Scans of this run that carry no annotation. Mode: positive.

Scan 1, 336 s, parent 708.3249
strong (>30%): 337.0993 338.1075 409.0508 648.2912 708.3179
medium (5-30%): 150.0625 182.0195 393.0422 395.1090 649.2932

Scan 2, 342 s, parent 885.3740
strong (>30%): 825.3403 885.3757
medium (5-30%): 143.0708 225.1288 313.2809 323.1975 384.2291 531.2061 765.3406 826.3575

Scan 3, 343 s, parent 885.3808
strong (>30%): 825.3542 885.3842
medium (5-30%): 185.1333 301.2501 323.1991 473.2003 514.7095 559.1092 622.0506 765.3242

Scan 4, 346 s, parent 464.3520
strong (>30%): 464.3539
medium (5-30%): 182.0589 432.3308 433.3322
weak (<5%): 95.0855 165.0208 173.1343 213.1597 287.2450 338.1845

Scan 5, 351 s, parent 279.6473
strong (>30%): 184.0744
medium (5-30%): 104.1074 104.1338 112.9907 150.0404 158.0421 180.9604 192.9551 216.9798 240.0981

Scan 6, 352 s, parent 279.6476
strong (>30%): 112.9922 184.0743 240.1014
medium (5-30%): 104.1062 105.0690 112.0161 124.9978 162.0906 210.9669 223.0679

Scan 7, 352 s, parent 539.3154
strong (>30%): 104.1074 483.2485
medium (5-30%): 105.1087 184.0773 253.1933 337.2729 362.1744 455.1931 484.2542 503.3399

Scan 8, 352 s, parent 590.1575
strong (>30%): 138.0914 156.0992 240.0989 280.1560 286.2733 319.1881
medium (5-30%): 181.0572 296.0688 566.6824 587.3480

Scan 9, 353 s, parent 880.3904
strong (>30%): 880.3983
medium (5-30%): 149.0905 271.1145 378.2412 520.2610 564.9546 820.3359 820.3702 821.3613 821.4038

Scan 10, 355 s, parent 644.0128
strong (>30%): 210.1840 212.0990 231.1686 238.1797 256.1982 297.2187 307.2026 366.2384 376.2238 394.2287

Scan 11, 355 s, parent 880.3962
strong (>30%): 820.3798 880.3869
medium (5-30%): 95.0510 162.1385 345.0118 378.2372 473.3624 594.6197 760.3514 821.3784

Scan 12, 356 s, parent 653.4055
strong (>30%): 201.1640 217.1560 455.3449 455.3642 473.3619 474.3680
medium (5-30%): 163.0396 311.2345 397.3105 437.3322

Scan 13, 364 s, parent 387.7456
strong (>30%): 317.2025 387.7436
medium (5-30%): 134.9018 288.8312 292.1806 317.7085 345.2303 366.2480 373.7442 385.2231

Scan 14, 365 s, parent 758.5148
strong (>30%): 758.5155
weak (<5%): 95.0880 163.0384 184.0765 201.1808 322.1893 387.7459 409.2702 599.8958 730.5034

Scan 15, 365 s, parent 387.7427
strong (>30%): 387.7439
medium (5-30%): 188.1132 271.2073 302.6976 317.2055 317.7211 324.7319 331.6909 345.2318 373.7475

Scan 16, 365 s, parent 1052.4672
strong (>30%): 1052.4757
medium (5-30%): 153.1279 155.0354 159.0878 253.1470 413.1770 564.2632 759.5426 992.4439 993.4704

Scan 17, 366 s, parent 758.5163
strong (>30%): 758.5118
medium (5-30%): 153.0912 184.0748 617.4203
weak (<5%): 151.0788 177.1771 253.2157 471.2285 475.2160 489.0763

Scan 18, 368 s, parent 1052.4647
strong (>30%): 622.0378 1052.4774
medium (5-30%): 136.0612 162.1317 378.7312 473.0563 669.7404 895.4847 993.4333 1050.6342

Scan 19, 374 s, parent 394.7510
strong (>30%): 394.7507
medium (5-30%): 185.1371 199.1760 227.1746 232.1499 257.1851 324.2144 329.7131 345.3857 381.2492

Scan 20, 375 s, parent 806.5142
strong (>30%): 806.5142
medium (5-30%): 563.2824 623.2778 743.3211 744.3307 803.3398
weak (<5%): 251.1711 335.2128 413.2343 804.3634

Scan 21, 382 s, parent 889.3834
strong (>30%): 889.3807
medium (5-30%): 127.0408 181.0939 281.1517 348.2137 571.1637 788.7419 804.0814 830.3630 873.5051

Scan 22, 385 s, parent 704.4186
strong (>30%): 704.4160
medium (5-30%): 184.0746 202.1592 287.1356 299.2446 362.1770 474.2584 591.3390 592.3315 593.2370

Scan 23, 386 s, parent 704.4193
strong (>30%): 704.4207
medium (5-30%): 114.0652 154.9446 177.9577 184.0718 346.6747 347.2263 408.3069 591.3351 686.4041

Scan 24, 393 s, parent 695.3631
strong (>30%): 695.3625
medium (5-30%): 152.1009 184.0731 692.4216 693.4138
weak (<5%): 265.1694 437.1385 523.4640 551.4298 693.3079

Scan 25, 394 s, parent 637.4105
strong (>30%): 134.1052 135.0736 162.1364 173.1479 203.1473 282.1508 457.3680 459.3665 509.3419 518.3199

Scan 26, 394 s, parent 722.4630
strong (>30%): 184.0739
medium (5-30%): 260.1000 281.1428 325.1757 356.7246 388.2046 495.3542 551.5038 626.4121 702.0903

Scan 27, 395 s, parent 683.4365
strong (>30%): 181.1230 183.0911 300.2805 315.1210 345.0825 354.2325 359.2385 383.1833 660.3896 681.2689

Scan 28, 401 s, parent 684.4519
strong (>30%): 184.0729 201.1237 245.1884 266.2109 325.2499 335.2303 353.2422 422.2671 553.3603
medium (5-30%): 173.1272

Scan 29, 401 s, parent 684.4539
strong (>30%): 184.0730
medium (5-30%): 173.1258 238.2150 245.1827 266.2102 270.1473 335.2312 404.2592 422.2693 440.2780

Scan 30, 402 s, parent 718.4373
strong (>30%): 184.0741 718.4314
medium (5-30%): 100.9693 155.0609 164.0020 327.1988 358.2150 373.2361 440.2504 473.2086

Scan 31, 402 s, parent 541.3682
strong (>30%): 541.3694
medium (5-30%): 127.0363 183.1072 199.0832 209.1118 241.1366 245.0915 318.1732 469.2737 539.2845

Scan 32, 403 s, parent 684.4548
strong (>30%): 184.0734
medium (5-30%): 227.1966 252.1304 284.2152 404.2551 422.2632 491.6553 501.2126 525.2719 681.3930

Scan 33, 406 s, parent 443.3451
strong (>30%): 95.0859 97.0313 119.0847 147.1164 189.1617 191.1443 241.1960 281.2254 283.2574 340.3281

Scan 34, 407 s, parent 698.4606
strong (>30%): 184.0724
medium (5-30%): 179.1775 186.0762 217.0916 251.1643 315.1205 354.1359 475.1672 481.0972 680.6630

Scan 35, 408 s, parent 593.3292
strong (>30%): 593.3315
medium (5-30%): 278.0665 303.2264 329.0247 400.1626 442.9148 510.2293 524.1024 534.3170 591.3979

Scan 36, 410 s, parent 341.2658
strong (>30%): 341.2639
medium (5-30%): 142.0722 149.0203 191.1544 193.1526 255.0917 294.9940 295.1657 296.3014
weak (<5%): 245.0619

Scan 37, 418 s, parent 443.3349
strong (>30%): 443.3335
medium (5-30%): 119.0834 145.0624 145.0993 147.1183 159.1164 247.0772 261.1597 294.1906 441.3398

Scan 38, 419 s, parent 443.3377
strong (>30%): 443.3314
medium (5-30%): 133.1007 135.1160 149.1341 190.1072 213.1323 263.1370 327.3014 343.1762 441.2521

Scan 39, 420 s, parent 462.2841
strong (>30%): 159.1223 190.1211 402.2587 462.2825
medium (5-30%): 118.0725 163.1132 191.1267 290.1393 350.1612 379.3498

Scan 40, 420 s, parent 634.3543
strong (>30%): 199.1608 214.1585 237.0654 260.1658 278.1786 320.1819 338.1921 462.2158 502.8416 514.3235

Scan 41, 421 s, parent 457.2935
strong (>30%): 457.2910
medium (5-30%): 142.0496 147.1138 148.1210 159.1154 161.1336 162.1314 201.1696 226.1421 255.2118

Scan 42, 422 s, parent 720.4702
strong (>30%): 184.0739
medium (5-30%): 183.9875 184.1304 185.0757 212.2579 245.1185 316.1100 607.3771 608.3701 660.3679

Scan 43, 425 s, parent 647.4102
strong (>30%): 647.4153
medium (5-30%): 585.4078 586.4208 629.4102
weak (<5%): 147.1205 279.0882 411.3676 566.3981 587.4490 645.4030

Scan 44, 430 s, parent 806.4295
strong (>30%): 184.0726 806.4340
medium (5-30%): 98.1037 352.2673 372.2232 432.2368 622.9561 687.4048 746.4122 747.4054

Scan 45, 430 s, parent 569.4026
strong (>30%): 569.3981
medium (5-30%): 138.0513 139.0752 191.0697 196.1183 198.8542 239.1346 240.0869 508.3810 567.3336

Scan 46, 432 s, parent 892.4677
strong (>30%): 892.4628
medium (5-30%): 178.1313 184.0721 240.2425 316.0378 338.2076 401.2395 402.2071 832.4382 833.4672

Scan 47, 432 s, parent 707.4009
strong (>30%): 707.3988
medium (5-30%): 123.1194 184.0723 494.3059 537.4838
weak (<5%): 245.1596 432.1827 460.2772 594.4004 705.3824

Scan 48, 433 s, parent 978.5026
strong (>30%): 978.5046
medium (5-30%): 132.0659 145.1125 224.1181 308.1558 380.2536 501.3582 683.7740 819.4709 918.4673

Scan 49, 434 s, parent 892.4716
strong (>30%): 184.0707 892.4609
medium (5-30%): 277.2220 338.2108 455.3084 479.2866 632.5005 712.3987 833.4443 889.5046

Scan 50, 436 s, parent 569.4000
strong (>30%): 569.4002
medium (5-30%): 95.0873 126.1391 155.1108 205.1901 314.0874 358.1721 531.2514 558.2003 567.2430

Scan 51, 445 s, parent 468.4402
strong (>30%): 311.3019 312.2947 328.3178 368.3576
medium (5-30%): 105.0690 107.0904 109.0637 329.3251 369.3614 397.2206

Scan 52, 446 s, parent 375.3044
strong (>30%): 249.1654 375.3060
medium (5-30%): 107.0820 183.0370 211.1485 224.1582 225.1559 234.1412 236.1465 250.1739

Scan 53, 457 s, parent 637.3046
strong (>30%): 337.0247 552.2720 581.2464
medium (5-30%): 393.0818 525.1826 551.2670 553.2731 579.2548 582.2454 637.3036

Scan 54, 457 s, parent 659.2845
strong (>30%): 659.2911
medium (5-30%): 117.0684 152.1178 245.2156 323.1768 329.0700 336.3105 557.2482 573.2652 657.4429

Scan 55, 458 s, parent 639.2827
strong (>30%): 550.2614 551.2574 552.2715 553.2751 581.2435 639.2799
medium (5-30%): 337.0215 537.2448 582.2513 637.2630

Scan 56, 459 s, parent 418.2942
strong (>30%): 418.2899
medium (5-30%): 149.1344 185.0078 187.0733 189.1163 195.1175 287.2041 306.1617 307.1653 364.0844

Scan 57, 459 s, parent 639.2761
strong (>30%): 337.0181 393.0820 525.1910 552.2698 581.2405 637.2765 639.2766
medium (5-30%): 562.2502 579.2605 607.2655

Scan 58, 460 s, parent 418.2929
strong (>30%): 418.2928
medium (5-30%): 105.0662 139.0733 145.0945 151.1140 269.1897 304.1521 306.1594 307.1662 318.1433

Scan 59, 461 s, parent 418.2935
strong (>30%): 418.2895
medium (5-30%): 107.0482 134.0089 173.1306 180.1757 229.1505 267.2595 280.1337 283.2523 306.1638

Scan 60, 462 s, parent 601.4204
strong (>30%): 108.0862 233.1733 313.1978 331.2099 389.2640 447.2932 501.3070 505.3353 564.3756 599.4147

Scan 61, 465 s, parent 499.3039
strong (>30%): 499.3033
medium (5-30%): 335.2186
weak (<5%): 122.1019 145.1049 161.0582 301.2103 336.2221 383.1367 387.2471 497.3590

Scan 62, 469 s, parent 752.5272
strong (>30%): 752.5317
medium (5-30%): 119.0998 149.1368 180.1847 184.0729 197.1233 406.3415 407.3106 481.3347 750.5709

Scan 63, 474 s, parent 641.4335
strong (>30%): 641.4327
medium (5-30%): 161.1325 253.1517 259.1982 265.1309 305.1624 379.1919 418.7876 487.3283 639.2527

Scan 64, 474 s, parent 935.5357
strong (>30%): 935.5339
medium (5-30%): 184.0746 481.3851
weak (<5%): 152.0782 165.1295 190.1239 493.3399 495.3240 618.1129 932.6046

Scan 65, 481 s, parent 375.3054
strong (>30%): 197.1311 209.1332 211.1444 235.1493 237.1657 249.1648 250.1728 251.1756 375.3058
medium (5-30%): 222.1403

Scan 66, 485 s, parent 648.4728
strong (>30%): 117.0921 117.1037 157.1206 175.1327 227.1143 568.4149 569.4209 590.3702 591.4122 646.4297

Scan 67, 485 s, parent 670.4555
strong (>30%): 670.4546
medium (5-30%): 298.1146 568.4059 575.4935 622.0337
weak (<5%): 182.0803 459.2867 539.4362 568.4340 668.4467

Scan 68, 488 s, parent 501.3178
strong (>30%): 501.3206
medium (5-30%): 109.1021 152.9970 163.1108 169.1037 235.1602 249.1870 279.1229 452.2895 499.3507

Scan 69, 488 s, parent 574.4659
strong (>30%): 142.0876 190.1064 538.4396 556.4547
medium (5-30%): 136.0735 154.0848 155.0671 155.0922 191.1098 539.4490

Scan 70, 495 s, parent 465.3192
strong (>30%): 159.1179 463.4636 465.3204
medium (5-30%): 135.1137 191.1803 219.1720 269.2185 299.0617 381.3572 463.2985

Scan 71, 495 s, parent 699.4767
strong (>30%): 699.4789
medium (5-30%): 184.0721 233.1767 447.3042 573.4916 599.5096 679.5079 682.6287 697.4151 697.5138

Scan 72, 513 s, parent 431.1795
strong (>30%): 431.1781
medium (5-30%): 171.1191 416.1515 428.3678
weak (<5%): 187.1472 191.1047 227.1776 303.1616 415.1481 417.1501

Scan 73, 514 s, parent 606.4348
strong (>30%): 217.1221 258.1496 276.1584 295.2083 322.1636 336.1790 434.2980
medium (5-30%): 177.0896 235.1306 435.2954

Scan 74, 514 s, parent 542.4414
strong (>30%): 140.0701 158.0804 176.0919 506.4131 524.4275 525.4286 542.4341
medium (5-30%): 113.0644 128.0701 157.1120

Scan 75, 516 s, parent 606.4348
strong (>30%): 189.1299 217.1193 235.1325 258.1496 276.1617 322.1698 336.1811
medium (5-30%): 177.0846 337.1825 364.1827

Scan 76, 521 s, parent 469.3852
strong (>30%): 469.3859
medium (5-30%): 172.1163
weak (<5%): 153.0962 184.0463 201.1271 217.1307 296.2420 301.2362 465.3216 467.3707

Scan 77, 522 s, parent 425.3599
strong (>30%): 425.3600
medium (5-30%): 96.0980 124.1253 145.1021 147.1171 177.1669 201.1613 237.1836 271.2360 411.3639

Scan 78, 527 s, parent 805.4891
strong (>30%): 163.1106 415.1759 471.2383 472.2394 527.3001
medium (5-30%): 416.1780 528.3031 563.2268 675.3571 731.4154

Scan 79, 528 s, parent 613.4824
strong (>30%): 613.4890
medium (5-30%): 161.1355 261.2216 333.2474 335.2611 337.2847 361.2643 423.3621 595.4766 596.4794

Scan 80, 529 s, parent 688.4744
strong (>30%): 688.4778
medium (5-30%): 244.1371 249.1138 262.1476 305.1700 308.1522 516.3282 517.3384 628.4613 686.4568

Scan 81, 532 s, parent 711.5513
strong (>30%): 210.0740 262.2524 308.1473 537.4810
medium (5-30%): 262.1431 276.2682 350.1996 368.1992 708.4648 709.4748

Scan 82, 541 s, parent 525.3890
strong (>30%): 525.3932
weak (<5%): 158.0788 213.0560 271.2713 274.1943 301.9610 371.8176 378.3675 404.2138 523.3784

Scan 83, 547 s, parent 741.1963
strong (>30%): 149.0428 195.0025 225.0410 239.0901 262.2582 281.0517 299.0612 300.0730 341.0187 415.0366

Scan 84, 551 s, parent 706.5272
strong (>30%): 594.4175 595.4053 706.5215
medium (5-30%): 172.0891 306.1333 370.1442 418.2526 482.2693 537.4785 596.4063

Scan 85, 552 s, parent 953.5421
strong (>30%): 163.1121 563.2245 619.2924 675.3482 731.4120
medium (5-30%): 107.0518 564.2321 565.2359 620.2844 676.3615

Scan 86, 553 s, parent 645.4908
strong (>30%): 177.0889
medium (5-30%): 178.0904 193.1203 209.1499 265.1757 266.1701 309.2047 337.2339
weak (<5%): 338.2417 353.2676

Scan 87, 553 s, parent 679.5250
strong (>30%): 279.1332 335.1928 391.2582 465.3321 483.3426 679.5228
medium (5-30%): 251.1400 409.2681 466.3391 521.3995

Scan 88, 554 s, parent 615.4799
strong (>30%): 177.0889 193.1193
medium (5-30%): 151.0761 169.0492 195.0680 223.0591 241.0696 309.2072 337.2365 469.3490

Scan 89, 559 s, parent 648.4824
strong (>30%): 190.1229 211.0574 227.1028 286.1462 304.1573 305.1577 322.1626 490.3539 648.4781
medium (5-30%): 304.1287

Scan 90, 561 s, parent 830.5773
strong (>30%): 830.5786
medium (5-30%): 334.1706 498.4153 650.5811 668.5910 710.5309 718.4627 770.5533 828.5325 828.5826

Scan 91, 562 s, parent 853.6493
strong (>30%): 334.1666 352.1700
medium (5-30%): 115.0795 117.0909 245.0997 270.1558 288.1674 325.1569 335.1707 353.1755

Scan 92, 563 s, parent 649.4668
strong (>30%): 649.4603
medium (5-30%): 212.0841 213.0398 213.0798 237.0722 241.2013 304.1554 380.2341 537.3400 647.4435

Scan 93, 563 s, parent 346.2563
strong (>30%): 346.2574
medium (5-30%): 146.1146
weak (<5%): 151.1087 342.8708

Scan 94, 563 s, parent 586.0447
strong (>30%): 558.0190
medium (5-30%): 120.0019 177.0704 187.1482 287.9640 371.9692 436.0010 475.9921 495.9864 586.0528

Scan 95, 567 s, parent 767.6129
strong (>30%): 308.1458
medium (5-30%): 184.0736 198.9752 205.1660 290.1369 306.1413 309.1560 431.4500 574.4882 707.6160

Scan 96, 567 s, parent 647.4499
strong (>30%): 211.0614 475.3048 587.4374 647.4468
medium (5-30%): 193.0515 207.1365 363.1743 447.3216 474.2895 535.3225

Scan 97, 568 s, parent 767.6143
strong (>30%): 290.1390 308.1489
medium (5-30%): 176.9887 195.1768 198.9744 210.0783 364.9738 706.6253 707.6375 765.5871

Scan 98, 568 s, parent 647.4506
strong (>30%): 475.3047 647.4532
medium (5-30%): 211.0644 294.1356 424.1979 535.3260 536.3295 537.3239 587.4380 588.4319

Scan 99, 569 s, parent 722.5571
strong (>30%): 262.1467 308.1501
medium (5-30%): 244.1355 251.0948 269.1020 272.1235 280.1524 290.1375 309.1544 551.5031

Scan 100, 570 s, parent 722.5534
strong (>30%): 290.1371 308.1504 309.1493
medium (5-30%): 174.1292 218.1542 234.1463 244.1313 251.0858 262.1437 551.5084

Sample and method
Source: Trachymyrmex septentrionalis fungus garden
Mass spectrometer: maXis
Run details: method: reverse phase C18, ESI positive, maXis Q-TOF; material: fungus garden; latitude and longitude as deposited: 34.58 N, 78.45 W; extract: dichloromethane-methanol 2:1
Dataset: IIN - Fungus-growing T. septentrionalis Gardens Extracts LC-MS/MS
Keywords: Trachymyrmex septentrionalis, Fungus-growing ants
